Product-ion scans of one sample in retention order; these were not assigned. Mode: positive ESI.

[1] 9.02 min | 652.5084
#1 pk 652.5090 100.0
#2 pk 337.1061 30.8
#3 pk 338.1000 8.6
#4 pk 325.2532 6.2
#5 pk 253.2639 5.7
#6 pk 337.0385 5.3
#7 pk 371.2321 4.9
#8 pk 313.1797 4.2
#9 pk 339.2875 4.2
#10 pk 264.2484 4.1
#11 pk 263.2360 4.0
#12 pk 263.1806 3.1
#13 pk 618.5762 3.1
#14 pk 93.0681 2.9
#15 pk 342.2641 2.7
#16 pk 228.1340 2.6
#17 pk 280.2367 2.6
#18 pk 338.0534 2.6
#19 pk 265.2616 2.6
#20 pk 264.8554 2.5
#21 pk 239.1581 2.4
#22 pk 477.3601 2.4

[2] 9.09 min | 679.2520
#1 pk 365.1336 100.0
#2 pk 337.1116 73.0
#3 pk 366.1433 49.4
#4 pk 338.1105 12.0
#5 pk 337.0189 10.7
#6 pk 381.2655 9.0
#7 pk 519.3408 9.0
#8 pk 434.9131 8.4
#9 pk 235.1625 8.3
#10 pk 263.1065 7.9
#11 pk 366.1124 7.8
#12 pk 338.0417 7.6
#13 pk 367.0891 7.1
#14 pk 231.1979 7.0
#15 pk 253.1452 7.0
#16 pk 117.0822 6.6
#17 pk 515.9894 6.5
#18 pk 264.2666 6.3
#19 pk 421.3090 6.3
#20 pk 179.9424 6.1
#21 pk 302.1794 6.1
#22 pk 676.6095 6.1

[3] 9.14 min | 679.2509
#1 pk 365.1332 100.0
#2 pk 337.1085 50.6
#3 pk 366.1425 25.3
#4 pk 338.1001 7.3
#5 pk 507.3564 4.7
#6 pk 367.1217 4.6
#7 pk 119.0571 4.4
#8 pk 184.0643 4.4
#9 pk 339.1146 4.4
#10 pk 495.2849 4.1
#11 pk 677.5721 4.0

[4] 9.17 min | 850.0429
#1 pk 807.9954 100.0
#2 pk 847.6002 43.6
#3 pk 846.6050 26.5
#4 pk 227.1984 22.4
#5 pk 283.2674 20.3
#6 pk 325.2607 16.5
#7 pk 847.5093 15.8
#8 pk 808.9940 15.0
#9 pk 676.0106 14.3
#10 pk 807.8983 14.0
#11 pk 693.9952 13.2
#12 pk 544.9072 11.8
#13 pk 175.1269 11.6
#14 pk 227.9306 9.8
#15 pk 661.4416 9.5
#16 pk 171.1374 9.4
#17 pk 369.3823 9.1
#18 pk 491.2611 9.1
#19 pk 255.2305 8.7
#20 pk 677.5056 8.5
#21 pk 847.4504 8.5
#22 pk 180.1427 8.4

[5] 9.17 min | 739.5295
#1 pk 739.5329 100.0
#2 pk 175.1289 35.9
#3 pk 736.6129 25.8
#4 pk 737.6202 23.9
#5 pk 228.2049 21.5
#6 pk 503.1195 18.1
#7 pk 567.4101 15.7
#8 pk 737.6632 15.7
#9 pk 115.1157 13.5
#10 pk 338.1094 13.5
#11 pk 415.1754 13.5
#12 pk 235.1836 13.1
#13 pk 445.3698 13.1
#14 pk 719.5574 12.3
#15 pk 125.0890 11.8
#16 pk 337.1066 11.4
#17 pk 456.3621 11.0
#18 pk 117.0940 10.8
#19 pk 347.2194 10.8
#20 pk 236.1520 10.5
#21 pk 285.1761 10.5
#22 pk 329.2519 10.5

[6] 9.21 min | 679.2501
#1 pk 365.1313 100.0
#2 pk 337.1008 61.7
#3 pk 366.1389 19.8
#4 pk 338.1159 8.9
#5 pk 677.5340 7.9
#6 pk 163.0272 6.8
#7 pk 338.0883 6.1
#8 pk 227.1915 4.5
#9 pk 367.1486 4.2
#10 pk 495.2600 4.1

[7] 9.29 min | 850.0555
#1 pk 808.0012 100.0
#2 pk 850.0504 43.2
#3 pk 847.5984 33.0
#4 pk 809.0106 29.4
#5 pk 675.9846 20.0
#6 pk 846.5657 18.6
#7 pk 847.5574 14.8
#8 pk 199.1442 13.8
#9 pk 246.9038 13.0
#10 pk 337.1020 12.6
#11 pk 227.1967 12.3
#12 pk 345.1746 12.0
#13 pk 494.3969 11.7
#14 pk 283.2197 10.3
#15 pk 390.9847 10.3
#16 pk 342.2086 10.2
#17 pk 543.9531 10.0
#18 pk 569.3258 9.7
#19 pk 282.1481 9.5
#20 pk 676.9887 9.2
#21 pk 282.2750 8.9
#22 pk 285.1476 8.9

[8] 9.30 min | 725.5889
#1 pk 725.5878 100.0
#2 pk 723.5418 5.1
#3 pk 101.0978 2.5
#4 pk 411.3554 2.4
#5 pk 226.9016 2.3
#6 pk 721.5688 2.2
#7 pk 309.2848 2.2
#8 pk 427.3508 2.2
#9 pk 279.1767 2.1
#10 pk 337.1176 2.1
#11 pk 356.2380 2.1
#12 pk 413.3730 2.1
#13 pk 451.8696 2.1
#14 pk 685.2856 2.0
#15 pk 383.2013 1.9
#16 pk 663.4638 1.9
#17 pk 171.1334 1.8
#18 pk 408.3273 1.8
#19 pk 95.0477 1.8
#20 pk 439.2008 1.8
#21 pk 189.1297 1.8
#22 pk 161.1234 1.7

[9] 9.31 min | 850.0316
#1 pk 227.1982 100.0
#2 pk 255.2340 82.4
#3 pk 807.9913 68.4
#4 pk 846.5994 24.1
#5 pk 256.2335 23.8
#6 pk 847.5945 19.9
#7 pk 850.0378 14.5
#8 pk 228.1911 14.3
#9 pk 125.0902 11.3
#10 pk 809.0175 11.0
#11 pk 256.1561 9.6
#12 pk 221.1418 9.0
#13 pk 271.2863 8.9
#14 pk 253.0545 8.7
#15 pk 545.3364 8.7
#16 pk 237.1283 8.2
#17 pk 256.2017 8.2
#18 pk 351.1227 8.0
#19 pk 172.1124 7.5
#20 pk 393.2473 7.5
#21 pk 396.1934 7.5
#22 pk 231.1727 7.4

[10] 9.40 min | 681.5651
#1 pk 681.5604 100.0
#2 pk 365.1356 56.1
#3 pk 337.1009 19.3
#4 pk 366.1405 14.8
#5 pk 337.0697 10.6
#6 pk 338.1114 5.5
#7 pk 679.5538 4.5
#8 pk 339.1245 3.8
#9 pk 321.2538 3.3
#10 pk 366.0839 3.3
#11 pk 318.8958 3.0
#12 pk 661.1536 2.9
#13 pk 283.2579 2.8
#14 pk 338.0668 2.6
#15 pk 411.2950 2.5
#16 pk 424.3292 2.5
#17 pk 118.0971 2.4
#18 pk 619.6120 2.4
#19 pk 621.4913 2.4
#20 pk 279.2069 2.4
#21 pk 597.9483 2.4

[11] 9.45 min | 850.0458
#1 pk 807.9990 100.0
#2 pk 850.0374 41.4
#3 pk 309.2769 35.9
#4 pk 227.2092 32.5
#5 pk 847.6072 28.4
#6 pk 337.0857 27.6
#7 pk 807.9148 26.6
#8 pk 810.0121 26.0
#9 pk 846.5658 23.4
#10 pk 365.1441 22.9
#11 pk 311.2838 20.6
#12 pk 808.9947 20.3
#13 pk 809.0370 19.8
#14 pk 283.2624 18.8
#15 pk 563.9710 18.5
#16 pk 253.2298 17.4
#17 pk 845.9867 16.9
#18 pk 695.9838 16.1
#19 pk 597.3506 15.1
#20 pk 256.2239 14.8
#21 pk 229.2090 14.3
#22 pk 810.5460 14.3

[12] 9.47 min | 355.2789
#1 pk 355.2818 100.0
#2 pk 220.8529 14.2
#3 pk 194.9807 9.9
#4 pk 332.9196 8.5
#5 pk 125.1553 3.4

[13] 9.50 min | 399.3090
#1 pk 399.3069 100.0
#2 pk 397.3013 28.8
#3 pk 82.9475 18.6
#4 pk 338.0693 14.4
#5 pk 225.1068 12.7
#6 pk 121.0716 10.5
#7 pk 322.3488 5.6

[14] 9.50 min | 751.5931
#1 pk 751.5875 100.0
#2 pk 100.8623 15.9
#3 pk 227.1988 13.1
#4 pk 227.1220 11.9
#5 pk 255.2212 11.9
#6 pk 233.1841 9.7
#7 pk 283.2663 9.7
#8 pk 749.6084 8.7
#9 pk 337.0814 8.3
#10 pk 309.2127 7.6
#11 pk 213.1067 7.3
#12 pk 123.1161 6.5
#13 pk 469.3247 6.5
#14 pk 171.1417 6.3
#15 pk 748.5948 6.3
#16 pk 273.1268 6.2
#17 pk 157.1174 6.1
#18 pk 205.1129 5.9
#19 pk 343.1942 5.9
#20 pk 466.3348 5.8
#21 pk 496.3453 5.8
#22 pk 479.3743 5.7

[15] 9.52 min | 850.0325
#1 pk 807.9786 100.0
#2 pk 846.6121 37.2
#3 pk 675.9661 23.1
#4 pk 808.9896 21.0
#5 pk 317.9321 20.6
#6 pk 173.9923 18.0
#7 pk 229.1445 17.5
#8 pk 320.9246 17.3
#9 pk 235.0972 16.4
#10 pk 245.9401 15.6
#11 pk 340.9033 15.6
#12 pk 404.2561 15.6
#13 pk 452.9252 15.6
#14 pk 283.2443 15.2
#15 pk 227.1960 15.0
#16 pk 175.1335 14.7
#17 pk 407.8111 14.7
#18 pk 583.9739 14.0
#19 pk 660.4156 13.1
#20 pk 812.5457 13.1
#21 pk 847.6107 12.9
#22 pk 505.3531 12.6

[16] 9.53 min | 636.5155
#1 pk 636.5195 100.0
#2 pk 634.5132 11.5
#3 pk 369.2141 10.4
#4 pk 340.2640 8.1
#5 pk 325.2517 8.0
#6 pk 380.2802 7.8
#7 pk 633.4771 7.6
#8 pk 633.4610 7.3
#9 pk 613.8651 6.6
#10 pk 619.5162 6.5
#11 pk 633.2672 6.1
#12 pk 618.5289 6.0
#13 pk 370.2094 5.6
#14 pk 634.8785 5.3
#15 pk 417.3686 5.0
#16 pk 297.2474 4.9
#17 pk 323.8165 4.8
#18 pk 342.2054 4.8
#19 pk 189.1197 4.6
#20 pk 291.1125 4.6
#21 pk 248.7173 4.4
#22 pk 465.3582 4.4

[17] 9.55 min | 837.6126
#1 pk 837.6040 100.0
#2 pk 309.2707 47.7
#3 pk 283.2711 35.7
#4 pk 279.2397 29.2
#5 pk 634.4807 23.4
#6 pk 834.6862 23.4
#7 pk 608.5118 22.4
#8 pk 817.5671 20.5
#9 pk 115.1070 20.1
#10 pk 604.5069 19.2
#11 pk 467.2444 18.2
#12 pk 455.3702 17.9
#13 pk 636.9415 17.5
#14 pk 835.5083 17.5
#15 pk 573.3930 16.6
#16 pk 215.1470 16.2
#17 pk 365.1326 16.2
#18 pk 591.3522 16.2
#19 pk 248.9766 15.9
#20 pk 291.2220 15.6
#21 pk 525.1863 15.6
#22 pk 309.2156 15.3

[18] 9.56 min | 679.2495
#1 pk 365.1371 100.0
#2 pk 337.1043 44.1
#3 pk 366.1363 22.0
#4 pk 338.1054 15.9
#5 pk 338.0753 8.9
#6 pk 677.6084 6.1
#7 pk 676.6111 5.4
#8 pk 677.5015 4.4
#9 pk 283.2704 4.3
#10 pk 284.2756 4.2

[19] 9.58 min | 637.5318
#1 pk 637.5298 100.0
#2 pk 635.4788 11.6
#3 pk 381.2276 6.2
#4 pk 339.2900 5.2
#5 pk 337.0897 4.5
#6 pk 635.4238 4.3
#7 pk 121.0699 3.7
#8 pk 437.3223 3.3
#9 pk 291.1167 2.8
#10 pk 226.1943 2.6
#11 pk 618.4692 2.6
#12 pk 634.5544 2.6
#13 pk 101.0880 2.6
#14 pk 408.9543 2.5
#15 pk 233.0244 2.5
#16 pk 277.1784 2.3
#17 pk 355.2822 2.2
#18 pk 393.2522 2.1
#19 pk 593.4711 2.1
#20 pk 635.5754 2.0
#21 pk 340.2525 1.9
#22 pk 508.1387 1.9

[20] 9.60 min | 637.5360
#1 pk 637.5308 100.0
#2 pk 635.4839 17.9
#3 pk 339.2852 5.4
#4 pk 337.1115 4.9
#5 pk 251.1979 3.3
#6 pk 635.4023 3.2
#7 pk 616.5949 2.9
#8 pk 325.2128 2.8
#9 pk 353.2732 2.6
#10 pk 617.5073 2.6
#11 pk 174.1320 2.3
#12 pk 579.3754 2.2
#13 pk 229.1338 2.2
#14 pk 169.1643 2.1
#15 pk 227.1269 2.0
#16 pk 253.1176 1.8
#17 pk 337.3126 1.5
#18 pk 382.2093 1.3
#19 pk 635.0988 1.2
#20 pk 577.4173 1.1
#21 pk 635.3517 1.1
#22 pk 407.3501 0.8

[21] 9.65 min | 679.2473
#1 pk 365.1324 100.0
#2 pk 366.1378 36.0
#3 pk 337.1031 35.6
#4 pk 283.2517 12.6
#5 pk 367.1443 7.5
#6 pk 677.5966 6.7
#7 pk 338.0679 5.8
#8 pk 597.9243 5.7
#9 pk 493.3830 5.3
#10 pk 338.1038 5.1
#11 pk 153.0065 4.7
#12 pk 677.4760 4.6
#13 pk 283.2105 4.4

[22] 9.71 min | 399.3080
#1 pk 399.3107 100.0
#2 pk 222.1532 26.0
#3 pk 163.0742 17.3
#4 pk 231.0662 15.9
#5 pk 379.3119 13.0
#6 pk 337.1162 12.6
#7 pk 339.1152 9.7
#8 pk 244.2157 6.9
#9 pk 340.3699 5.4
#10 pk 395.3867 4.0

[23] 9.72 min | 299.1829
#1 pk 299.1801 100.0
#2 pk 262.2008 13.9
#3 pk 280.2451 12.6
#4 pk 274.9757 11.5
#5 pk 257.2745 6.7
#6 pk 237.1549 6.4

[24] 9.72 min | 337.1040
#1 pk 337.1027 100.0
#2 pk 252.1147 3.7
#3 pk 97.1001 3.5
#4 pk 335.2175 3.2
#5 pk 310.2578 2.4
#6 pk 335.1783 2.3
#7 pk 194.1192 2.2
#8 pk 179.1319 1.1
#9 pk 334.7226 0.8

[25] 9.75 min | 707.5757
#1 pk 707.5759 100.0
#2 pk 365.1323 96.8
#3 pk 366.1469 14.8
#4 pk 366.1256 13.6
#5 pk 365.0708 11.9
#6 pk 191.9625 6.3
#7 pk 451.2586 5.8
#8 pk 236.1565 5.7
#9 pk 621.2158 5.7
#10 pk 393.2855 5.6
#11 pk 233.1073 5.4
#12 pk 391.1596 5.4
#13 pk 397.3800 5.3
#14 pk 233.1690 4.8
#15 pk 704.4750 4.8
#16 pk 704.2004 4.3
#17 pk 532.8925 4.2
#18 pk 233.1479 4.1
#19 pk 509.3790 4.1
#20 pk 576.4970 4.1
#21 pk 309.2774 4.0
#22 pk 365.0052 4.0

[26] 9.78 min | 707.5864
#1 pk 707.5839 100.0
#2 pk 365.1342 35.1
#3 pk 366.1325 19.8
#4 pk 365.0582 9.8
#5 pk 311.2231 6.5
#6 pk 337.0823 5.9
#7 pk 337.1127 5.8
#8 pk 173.1485 5.7
#9 pk 579.9940 5.3
#10 pk 151.1268 5.2
#11 pk 368.1381 4.4
#12 pk 703.4944 4.4
#13 pk 367.0829 4.2
#14 pk 395.3665 4.2
#15 pk 689.5220 4.1
#16 pk 447.2945 3.8
#17 pk 382.1126 3.7
#18 pk 392.9361 3.4
#19 pk 411.3403 3.4
#20 pk 451.3008 3.4
#21 pk 508.3582 3.4
#22 pk 304.9847 3.3

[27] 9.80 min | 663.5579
#1 pk 663.5540 100.0
#2 pk 95.0859 9.2
#3 pk 661.5065 8.4
#4 pk 337.0199 8.3
#5 pk 174.1029 8.0
#6 pk 198.1249 7.7
#7 pk 269.1933 7.4
#8 pk 479.2883 6.7
#9 pk 355.0724 6.4
#10 pk 350.3032 6.2
#11 pk 536.4612 6.2
#12 pk 199.0930 5.9
#13 pk 231.1588 5.5
#14 pk 337.0890 5.5
#15 pk 289.0940 5.3
#16 pk 355.2871 5.2
#17 pk 488.3531 5.0
#18 pk 365.1276 4.9
#19 pk 333.2458 4.7
#20 pk 405.2952 4.4
#21 pk 352.1609 4.0
#22 pk 381.0993 3.9

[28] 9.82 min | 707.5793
#1 pk 365.1328 100.0
#2 pk 707.5726 71.8
#3 pk 365.0928 16.9
#4 pk 366.1326 15.9
#5 pk 367.1197 11.4
#6 pk 117.0738 8.3
#7 pk 451.3194 7.6
#8 pk 474.3348 7.0
#9 pk 308.2195 6.7
#10 pk 395.0617 6.5
#11 pk 293.8937 5.9
#12 pk 665.2598 5.9
#13 pk 335.9420 5.8
#14 pk 366.0980 5.5
#15 pk 186.9355 5.4
#16 pk 635.1671 5.4
#17 pk 227.1823 5.3
#18 pk 427.2866 4.9
#19 pk 686.6006 4.5
#20 pk 367.1526 4.1
#21 pk 443.2669 4.1
#22 pk 636.4714 4.1

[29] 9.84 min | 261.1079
#1 pk 176.9900 100.0
#2 pk 244.0727 97.8
#3 pk 256.8711 58.7

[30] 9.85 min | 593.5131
#1 pk 593.5078 100.0
#2 pk 337.1147 5.6
#3 pk 338.3433 5.0
#4 pk 113.0932 4.9
#5 pk 269.2434 4.9
#6 pk 311.9176 4.8
#7 pk 464.5668 4.8
#8 pk 365.1405 4.6
#9 pk 500.8206 4.4
#10 pk 340.2766 4.1
#11 pk 365.0681 4.1
#12 pk 315.1667 4.0
#13 pk 279.1421 3.9
#14 pk 246.8165 3.8
#15 pk 339.2011 3.8
#16 pk 591.5311 3.6
#17 pk 548.4825 3.5
#18 pk 590.8085 1.9

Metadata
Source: Homo sapiens
Mass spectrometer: maXis
Preparation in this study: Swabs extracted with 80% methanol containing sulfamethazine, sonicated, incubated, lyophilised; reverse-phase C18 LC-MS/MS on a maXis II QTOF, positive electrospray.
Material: skin swab
Clinical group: deceased
Treatment: decomposition of donor body outdoors
Extract: 80% methanol
Method: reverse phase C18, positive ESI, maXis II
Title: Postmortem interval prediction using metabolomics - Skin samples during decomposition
